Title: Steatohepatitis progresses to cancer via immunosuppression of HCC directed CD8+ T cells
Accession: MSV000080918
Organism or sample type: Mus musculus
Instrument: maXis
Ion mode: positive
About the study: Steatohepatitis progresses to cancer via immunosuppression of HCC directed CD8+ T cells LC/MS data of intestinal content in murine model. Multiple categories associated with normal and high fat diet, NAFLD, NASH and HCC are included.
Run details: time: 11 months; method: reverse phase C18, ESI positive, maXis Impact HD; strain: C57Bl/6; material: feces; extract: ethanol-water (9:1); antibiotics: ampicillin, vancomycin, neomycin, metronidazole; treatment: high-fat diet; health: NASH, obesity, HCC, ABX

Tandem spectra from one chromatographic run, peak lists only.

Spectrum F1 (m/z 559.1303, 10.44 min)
119.0878 19
159.1152 18
179.0620 18
199.1114 24
203.1770 19
223.0669 38
225.0663 22
226.0326 21
242.0640 26
256.1604 24
267.0148 22
280.3004 18
284.1849 18
299.0660 18
301.0707 46
303.1923 23
308.1965 24
372.0988 53
373.0983 22
374.0955 20
393.2865 21
408.6529 21
556.2814 30
556.3741 18
557.3480 40
557.3785 68
557.4561 32
559.1301 999

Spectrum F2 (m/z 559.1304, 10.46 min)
81.0676 36
87.0435 32
125.0571 32
136.0259 40
163.0088 30
225.0640 58
242.1445 40
271.0036 28
271.1155 36
293.0469 36
337.2429 32
371.1183 83
372.1110 60
373.1028 74
376.0823 29
383.1859 56
421.3424 30
446.1167 29
473.2187 32
541.3829 28
541.4343 35
541.8702 27
543.4250 28
556.3774 33
557.1535 30
557.3698 49
557.4644 41
559.1298 999

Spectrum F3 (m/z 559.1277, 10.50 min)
121.1023 92
151.1128 40
151.1521 42
195.1468 59
207.0318 48
222.0899 44
223.1669 59
234.0820 44
235.1332 40
245.0863 40
258.1639 51
284.0357 46
331.2881 49
355.0652 44
373.0952 79
377.3263 40
388.1078 46
447.4238 46
504.2367 40
514.4008 40
519.3446 75
544.4116 40
556.2789 51
556.3612 73
557.3710 169
557.4136 84
557.4899 46
559.1318 999

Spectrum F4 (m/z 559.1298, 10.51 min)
79.0637 87
174.0575 92
197.0535 55
198.1311 103
205.1236 82
223.0628 119
239.1424 61
273.2182 61
274.1021 55
284.1375 69
285.0028 58
357.0091 69
358.0602 55
373.1076 55
411.3584 69
427.2658 100
478.2195 87
501.2996 55
515.9320 61
519.3483 61
530.1852 74
543.2659 63
550.7832 61
556.4984 61
556.5455 55
557.3776 322
557.5606 58
559.1269 999

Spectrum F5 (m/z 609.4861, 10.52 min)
83.0874 90
164.9155 81
173.1299 74
217.0804 136
238.1226 62
274.9835 87
315.1649 109
327.2280 999
327.2886 87
328.2381 115
330.3349 78
336.3767 93
343.2123 71
353.2452 81
362.2187 90
453.3982 65
488.4245 109
497.4305 87
509.3698 62
528.2508 71
573.4776 81
579.2239 84
592.2947 74
593.4117 99
606.4388 68
607.3512 71
607.4098 208
607.4551 186

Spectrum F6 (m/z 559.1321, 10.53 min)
121.0662 53
203.0451 62
223.0702 55
225.0408 133
255.2301 69
265.9343 60
287.0038 62
295.1366 60
297.1865 55
299.0531 55
311.2320 53
318.2065 51
342.3186 55
349.2207 58
372.1010 51
375.0967 71
411.6738 55
442.1704 51
459.0696 71
539.2620 73
542.1061 71
543.3863 82
543.4583 77
556.3584 66
556.4286 69
557.3854 155
557.4437 82
559.1313 999

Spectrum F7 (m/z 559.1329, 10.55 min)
128.1481 56
133.0667 46
137.1057 46
177.1287 44
179.0638 64
195.1299 46
199.1100 52
293.2126 72
304.0529 38
306.2520 40
357.0553 44
372.0678 40
372.3719 74
451.2117 40
459.1137 56
474.3706 42
478.3380 76
495.3924 48
501.4245 48
513.3502 46
543.3766 52
544.4966 80
555.4117 109
556.4119 147
557.2819 66
557.3857 227
557.4226 102
559.1292 999

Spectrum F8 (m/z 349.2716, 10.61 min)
136.0375 47
160.0420 45
174.1123 61
179.0329 80
199.0993 61
203.0651 47
305.2443 87
346.2871 59
347.2576 324
349.2668 999

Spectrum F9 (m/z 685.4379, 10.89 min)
184.0729 32
209.1160 35
218.1217 33
223.0689 27
223.1465 36
243.0480 30
262.0896 25
263.1624 64
308.0989 25
313.1664 25
349.1072 41
351.1804 33
385.2320 27
454.2659 25
503.2582 27
520.5305 32
539.4331 26
548.4222 28
572.3363 26
658.5518 26
658.9623 30
664.2567 32
671.4984 49
681.4543 26
682.3726 35
682.5363 35
683.5538 79
685.4330 999

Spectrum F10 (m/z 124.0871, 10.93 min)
123.0413 39
123.0544 47
123.0910 195
123.9620 149
124.0391 274
124.0868 999

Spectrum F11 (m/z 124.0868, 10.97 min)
116.9733 38
124.0864 999

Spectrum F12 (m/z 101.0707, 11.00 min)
97.5079 114
101.0699 999

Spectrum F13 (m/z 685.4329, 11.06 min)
87.0423 23
118.0733 23
174.9871 24
228.8190 38
244.1226 22
269.0661 22
280.8091 34
303.2051 35
321.2372 32
328.1704 21
357.0583 25
359.1236 29
405.0740 24
412.4026 36
451.1213 30
471.0865 22
502.1574 22
569.0828 27
608.3912 27
617.9889 31
641.1891 78
643.1873 45
644.1920 46
651.2139 33
665.4474 23
675.7160 25
683.5493 50
685.4374 999

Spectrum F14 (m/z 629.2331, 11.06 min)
97.0672 84
169.1001 112
169.9796 117
207.0290 159
300.1193 89
323.0971 103
326.1259 117
329.2913 93
331.1060 798
342.1942 135
343.0985 630
388.9736 98
401.1818 89
409.2489 89
414.4217 98
432.0725 107
452.2085 103
469.2346 84
485.0583 103
506.3818 168
569.3526 182
569.4899 117
586.5244 98
625.6491 112
626.2556 98
626.3259 103
627.4576 121
629.2335 999

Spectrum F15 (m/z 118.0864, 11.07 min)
115.9648 88
118.0861 999

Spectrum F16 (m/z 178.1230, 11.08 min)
119.0483 441
169.1801 54
178.1206 999

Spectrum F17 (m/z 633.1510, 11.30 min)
209.0238 26
223.0634 29
225.0359 29
227.0237 19
281.2415 22
282.0508 30
285.8657 21
286.0097 32
300.0720 25
301.0653 36
324.9909 20
331.2609 24
357.0751 47
359.1336 21
360.9756 21
362.0279 26
365.8864 22
371.1018 34
373.0999 86
374.1402 23
377.2561 23
613.4368 21
629.3982 38
629.4785 20
630.3577 21
631.4515 35
631.4973 30
633.1515 999

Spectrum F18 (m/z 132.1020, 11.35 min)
84.9937 100
86.0971 999
121.9674 376
132.0997 799

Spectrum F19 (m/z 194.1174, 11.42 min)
164.9699 55
194.1192 999

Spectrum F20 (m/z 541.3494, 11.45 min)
132.9892 58
175.0706 44
184.8869 46
194.0707 53
230.0482 49
233.0666 56
234.0849 214
235.0891 134
247.9627 68
273.1786 49
282.2885 49
283.2856 61
300.9895 49
302.2218 53
304.1458 53
330.2471 49
339.2216 66
383.1451 58
425.3006 53
439.0975 39
452.2502 70
465.1784 66
485.3045 66
494.4627 56
513.1531 61
539.2725 119
539.3759 44
541.3533 999

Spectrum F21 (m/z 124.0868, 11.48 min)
83.0621 25
124.0869 999

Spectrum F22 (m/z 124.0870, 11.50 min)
84.0556 59
124.0868 999

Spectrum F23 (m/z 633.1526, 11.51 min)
87.0459 74
140.0645 44
184.0784 42
203.1293 46
227.0479 50
228.0244 76
297.3186 48
301.0457 44
307.2602 55
328.2496 67
330.2522 86
331.1196 55
335.2952 50
351.2898 76
355.0826 48
357.0573 80
358.0632 69
374.0779 55
377.2541 42
381.1807 42
413.3112 46
414.0160 42
432.4854 55
498.8066 48
630.2234 90
631.3752 46
631.4896 82
633.1548 999

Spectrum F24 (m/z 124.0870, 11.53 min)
80.0481 16
124.0867 999

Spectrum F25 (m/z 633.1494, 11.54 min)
98.0314 96
267.1381 69
281.0512 120
297.0776 66
303.0690 87
328.2361 159
330.2483 282
342.1676 81
355.0516 66
356.0357 63
377.0114 108
383.2932 66
394.9549 90
400.2589 66
413.4555 84
414.2744 66
425.1356 87
448.0867 99
461.4007 72
484.4344 63
513.3965 69
535.4731 99
561.4489 87
627.8906 69
630.5950 75
631.4515 141
631.5093 105
633.1487 999

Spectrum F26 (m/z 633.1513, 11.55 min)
115.0757 78
163.1503 63
186.1313 93
195.0069 60
224.0628 75
285.0060 69
330.2305 96
330.2579 63
340.2618 63
354.0767 60
355.1901 60
370.3437 96
426.3401 93
430.8083 105
453.2726 96
483.3635 102
497.2256 78
520.3857 87
527.2318 66
587.3653 99
629.5047 81
630.4349 72
631.2084 99
631.2733 84
631.3370 63
631.4241 72
631.5445 87
633.1482 999

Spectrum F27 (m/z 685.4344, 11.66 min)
89.0595 38
107.0874 31
164.9168 34
184.0726 22
199.0317 25
204.0837 28
226.2188 24
253.2683 25
260.2548 22
274.1810 34
282.2844 24
289.2566 25
310.1373 44
331.1636 28
348.7910 28
354.0891 35
375.2952 22
399.2918 22
439.3575 25
484.3554 24
519.1508 29
625.3913 27
626.7892 25
666.4799 23
681.7006 25
683.3172 24
683.5076 40
685.4372 999

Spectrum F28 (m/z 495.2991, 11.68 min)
90.9730 19
123.1132 18
184.0711 37
184.8943 18
219.0253 11
224.0159 26
247.8613 17
252.9672 20
302.7950 19
379.0956 30
381.8987 19
418.4851 27
446.2023 10
452.8068 20
471.9001 15
475.3225 10
476.4600 23
478.3401 22
480.2768 9
492.1460 21
495.2981 999

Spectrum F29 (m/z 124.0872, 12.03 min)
121.9695 32
124.0877 999

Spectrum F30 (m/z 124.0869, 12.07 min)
123.0915 141
123.9671 74
124.0410 204
124.0875 999
